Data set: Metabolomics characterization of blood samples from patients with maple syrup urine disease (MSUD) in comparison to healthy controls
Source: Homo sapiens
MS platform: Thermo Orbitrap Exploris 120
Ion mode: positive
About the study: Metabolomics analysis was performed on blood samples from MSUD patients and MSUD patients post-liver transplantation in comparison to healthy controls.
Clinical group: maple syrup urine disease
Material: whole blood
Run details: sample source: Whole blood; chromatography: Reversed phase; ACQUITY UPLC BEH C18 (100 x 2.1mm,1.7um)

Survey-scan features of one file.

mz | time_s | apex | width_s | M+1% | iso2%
493.0051 | 49 | 1.2e5 | 4 | - | -
565.5421 | 49 | 1.2e5 | 2 | - | -
371.1010 | 49 | 1.1e5 | 4 | - | -
477.0327 | 49 | 1.1e5 | 2 | - | -
246.1449 | 49 | 1.1e5 | 1 | - | -
270.0735 | 49 | 1.1e5 | 1 | - | -
394.1123 | 49 | 1.1e5 | 2 | - | -
370.3550 | 49 | 1.0e5 | 8 | - | -
350.0515 | 49 | 1.2e6 | 4 | - | -
364.0653 | 49 | 1.2e6 | 2 | - | -
185.0305 | 49 | 1.1e6 | 3 | - | -
223.6340 | 49 | 6.6e5 | 2 | - | -
615.0137 | 49 | 4.6e5 | 4 | - | -
170.0326 | 49 | 4.1e5 | 3 | - | -
689.0505 | 49 | 4.1e5 | 4 | 23 | -
719.0848 | 49 | 3.6e5 | 4 | - | -
87.2640 | 49 | 3.2e5 | 4 | - | -
337.0637 | 49 | 2.5e5 | 2 | - | -
712.1127 | 49 | 2.5e5 | 2 | - | -
158.1175 | 49 | 2.4e5 | 3 | - | -
269.1245 | 49 | 2.3e5 | 1 | - | -
452.1333 | 49 | 2.3e5 | 3 | - | -
249.0042 | 49 | 1.9e5 | 4 | - | -
461.9876 | 49 | 1.8e5 | 5 | - | -
77.5676 | 49 | 1.7e5 | 1 | - | -
237.0281 | 49 | 1.6e5 | 1 | - | -
168.0655 | 49 | 1.6e5 | 2 | - | -
495.0058 | 49 | 1.5e5 | 4 | - | -
375.1986 | 49 | 1.4e5 | 2 | - | -
549.5335 | 49 | 1.3e5 | 3 | 62 | -
133.0496 | 49 | 1.2e5 | 2 | - | -
230.1135 | 49 | 1.1e5 | 3 | - | -
189.9558 | 49 | 1.1e5 | 4 | - | -
233.0668 | 50 | 1.0e6 | 4 | 12 | -
77.4562 | 50 | 9.6e5 | 2 | - | -
293.0892 | 50 | 7.1e5 | 3 | - | -
176.1281 | 50 | 3.6e5 | 3 | - | -
735.0479 | 50 | 3.4e5 | 4 | - | -
248.0064 | 50 | 3.1e5 | 4 | - | -
519.0527 | 50 | 2.4e5 | 4 | - | -
283.2631 | 50 | 2.1e5 | 25 | - | -
207.9662 | 50 | 2.0e5 | 4 | - | -
724.0603 | 50 | 1.5e5 | 2 | - | -
716.0749 | 50 | 1.3e5 | 2 | - | -
86.0965 | 50 | 1.3e5 | 5 | - | -
446.1091 | 50 | 1.2e5 | 3 | - | -
539.0525 | 50 | 1.1e5 | 2 | - | -
244.0782 | 50 | 1.0e5 | 2 | - | -
324.5135 | 50 | 8.9e4 | 2 | - | -
192.1593 | 50 | 1.1e6 | 3 | 10 | -
174.9913 | 50 | 5.8e5 | 3 | - | -
193.0020 | 50 | 4.6e5 | 3 | - | -
177.0243 | 50 | 3.7e5 | 3 | - | -
128.0231 | 50 | 2.7e5 | 3 | - | -
171.1492 | 50 | 2.2e5 | 64 | - | -
377.0142 | 50 | 1.9e5 | 3 | - | -
376.0140 | 50 | 1.9e5 | 2 | - | -
205.0287 | 50 | 1.8e5 | 3 | - | -
753.0217 | 50 | 1.7e5 | 4 | - | -
159.0138 | 50 | 1.6e5 | 3 | - | -
188.1027 | 50 | 1.6e5 | 2 | - | -
94.5152 | 50 | 1.6e5 | 3 | - | -
142.0247 | 50 | 1.5e5 | 3 | - | -
609.0846 | 50 | 1.1e5 | 3 | - | -
571.0018 | 50 | 1.1e5 | 3 | - | -
339.0992 | 50 | 1.0e5 | 2 | - | -
387.0102 | 50 | 4.6e5 | 4 | - | -
686.1489 | 50 | 4.4e5 | 3 | - | -
98.9844 | 50 | 4.2e5 | 4 | - | -
119.0178 | 50 | 3.7e5 | 2 | - | -
188.0230 | 50 | 2.2e5 | 4 | - | -
555.0296 | 50 | 2.1e5 | 4 | - | -
320.0911 | 50 | 1.8e5 | 3 | - | -
248.0254 | 50 | 1.5e5 | 2 | - | -
251.9927 | 50 | 1.4e5 | 3 | - | -
187.9851 | 50 | 1.3e5 | 3 | - | -
288.9419 | 50 | 1.0e5 | 2 | - | -
226.0782 | 50 | 1.0e5 | 3 | - | -
130.5258 | 50 | 9.0e4 | 2 | - | -
290.9801 | 50 | 8.7e4 | 4 | - | -
694.0567 | 50 | 7.0e5 | 4 | 33 | -
103.5206 | 50 | 4.2e5 | 3 | - | -
350.1015 | 50 | 3.2e5 | 3 | - | -
409.9097 | 50 | 2.1e5 | 5 | - | -
368.5294 | 50 | 1.3e5 | 3 | - | -
231.0313 | 50 | 1.3e5 | 3 | - | -
181.0718 | 50 | 1.1e5 | 2 | - | -
570.9800 | 50 | 9.4e4 | 2 | - | -
170.0125 | 50 | 9.4e4 | 2 | - | -
221.0589 | 51 | 8.1e5 | 4 | 19 | -
233.9820 | 51 | 5.2e5 | 3 | - | -
205.1201 | 51 | 3.8e5 | 4 | - | -
491.9975 | 51 | 2.3e5 | 4 | - | -
425.2146 | 51 | 1.2e5 | 3 | - | -
232.5091 | 51 | 1.1e5 | 5 | - | -
124.0587 | 51 | 1.1e6 | 1 | - | -
285.9933 | 51 | 1.7e5 | 2 | - | -
650.9466 | 51 | 1.2e5 | 6 | - | -
84.0809 | 51 | 8.8e5 | 24 | - | -
115.0286 | 51 | 3.4e5 | 2 | - | -
114.0735 | 51 | 2.4e5 | 46 | - | -
214.5175 | 51 | 1.9e5 | 2 | - | -
169.0406 | 51 | 1.4e5 | 2 | - | -
83.0856 | 51 | 1.4e5 | 15 | - | -
224.0245 | 51 | 9.6e4 | 5 | - | -
461.0553 | 51 | 9.4e4 | 3 | - | -
371.0362 | 51 | 1.4e6 | 4 | 12 | -
133.0316 | 51 | 6.6e5 | 1 | - | -
169.0607 | 51 | 2.6e5 | 2 | - | -
375.5097 | 51 | 1.8e5 | 4 | - | -
270.9985 | 51 | 1.6e5 | 3 | - | -
248.6292 | 51 | 1.3e5 | 2 | - | -
230.9824 | 51 | 1.0e5 | 6 | - | -
368.0275 | 52 | 5.1e5 | 4 | - | -
124.0524 | 52 | 3.7e5 | 3 | - | -
441.1107 | 52 | 3.7e5 | 3 | - | -
99.5313 | 52 | 1.9e5 | 2 | - | -
106.0233 | 52 | 1.4e5 | 2 | - | -
448.9791 | 52 | 1.2e5 | 4 | - | -
118.9427 | 52 | 1.0e5 | 4 | - | -
223.5227 | 52 | 1.0e6 | 4 | - | -
498.1050 | 52 | 5.7e5 | 2 | - | -
433.0067 | 52 | 2.4e5 | 5 | - | -
687.1524 | 52 | 1.4e5 | 3 | - | -
417.0291 | 52 | 1.1e5 | 1 | - | -
104.0531 | 52 | 1.0e6 | 2 | - | -
484.2767 | 52 | 6.6e5 | 2 | - | -
131.0340 | 52 | 2.6e5 | 2 | - | -
645.1858 | 52 | 2.2e5 | 2 | - | -
131.9037 | 52 | 1.7e5 | 3 | - | -
694.0852 | 52 | 1.6e5 | 2 | - | -
85.0285 | 52 | 1.5e5 | 3 | - | -
172.0967 | 52 | 9.9e4 | 2 | - | -
199.0825 | 52 | 8.9e4 | 4 | - | -
173.1284 | 52 | 8.7e4 | 2 | - | -
138.0429 | 53 | 1.3e6 | 2 | 8 | -
259.0937 | 53 | 9.3e5 | 2 | 15 | -
306.0933 | 53 | 3.8e5 | 2 | - | -
162.0219 | 53 | 2.9e5 | 2 | - | -
180.6156 | 53 | 1.9e5 | 2 | - | -
280.1389 | 53 | 1.6e5 | 4 | - | -
241.2218 | 53 | 1.6e5 | 2 | - | -
226.0822 | 53 | 1.3e5 | 2 | - | -
166.0862 | 53 | 1.3e5 | 6 | - | -
73.2748 | 53 | 1.2e5 | 5 | - | -
77.0231 | 53 | 8.4e5 | 2 | - | -
233.0590 | 53 | 7.7e5 | 2 | 23 | -
282.1195 | 53 | 7.2e5 | 2 | 24 | -
148.0427 | 53 | 6.0e5 | 5 | - | -
239.2248 | 53 | 4.8e5 | 2 | - | -
231.1395 | 53 | 4.7e5 | 1 | - | -
290.0803 | 53 | 4.4e5 | 2 | - | -
963.2229 | 53 | 4.0e5 | 2 | 36 | -
182.5279 | 53 | 3.9e5 | 2 | - | -
84.0438 | 53 | 3.9e5 | 2 | - | -
231.0974 | 53 | 3.8e5 | 2 | - | -
76.0211 | 53 | 3.7e5 | 2 | - | -
444.1296 | 53 | 3.6e5 | 2 | - | -
68.3531 | 53 | 3.4e5 | 2 | - | -
655.1542 | 53 | 3.1e5 | 2 | - | -
291.0642 | 53 | 2.7e5 | 2 | - | -
200.0917 | 53 | 2.6e5 | 2 | - | -
295.0659 | 53 | 2.3e5 | 4 | - | -
201.0870 | 53 | 2.3e5 | 2 | - | -
613.1775 | 53 | 2.0e5 | 1 | - | -
274.0813 | 53 | 2.0e5 | 1 | - | -
199.1133 | 53 | 1.8e5 | 2 | - | -
151.0577 | 53 | 1.8e5 | 2 | - | -
678.1207 | 53 | 1.7e5 | 2 | - | -
173.5225 | 53 | 1.7e5 | 2 | - | -
77.0224 | 53 | 1.7e5 | 2 | - | -
311.0839 | 53 | 1.5e5 | 2 | - | -
146.0270 | 53 | 1.3e5 | 3 | - | -
130.0499 | 53 | 1.1e5 | 1 | - | -
152.0706 | 53 | 1.0e5 | 4 | - | -
653.1217 | 53 | 9.8e4 | 2 | - | -
428.0278 | 53 | 9.7e4 | 4 | - | -
244.1291 | 53 | 9.4e4 | 2 | - | -
276.1189 | 53 | 9.4e4 | 2 | - | -
131.1180 | 53 | 9.0e4 | 1 | - | -
84.0449 | 53 | 9.0e4 | 2 | - | -
600.1820 | 53 | 8.2e5 | 3 | 23 | -
166.0723 | 53 | 6.7e5 | 2 | - | -
214.6469 | 53 | 4.5e5 | 2 | 32 | -
234.0971 | 53 | 3.5e5 | 2 | - | -
307.0837 | 53 | 3.4e5 | 2 | - | -
245.0590 | 53 | 1.9e5 | 2 | - | -
251.0696 | 53 | 1.9e5 | 2 | - | -
351.1584 | 53 | 1.5e5 | 1 | - | -
175.0237 | 53 | 1.5e5 | 3 | - | -
428.2869 | 53 | 1.1e5 | 2 | - | -
99.0442 | 53 | 9.9e4 | 2 | - | -
330.0729 | 53 | 1.3e6 | 4 | 13 | 26
159.0277 | 53 | 6.2e5 | 4 | - | -
215.1390 | 53 | 4.5e5 | 4 | 13 | -
653.0934 | 53 | 4.2e5 | 4 | 25 | -
346.0469 | 53 | 3.1e5 | 4 | - | -
175.0016 | 53 | 2.9e5 | 4 | - | -
637.1575 | 53 | 2.2e5 | 2 | - | -
300.2029 | 53 | 1.5e5 | 2 | - | -
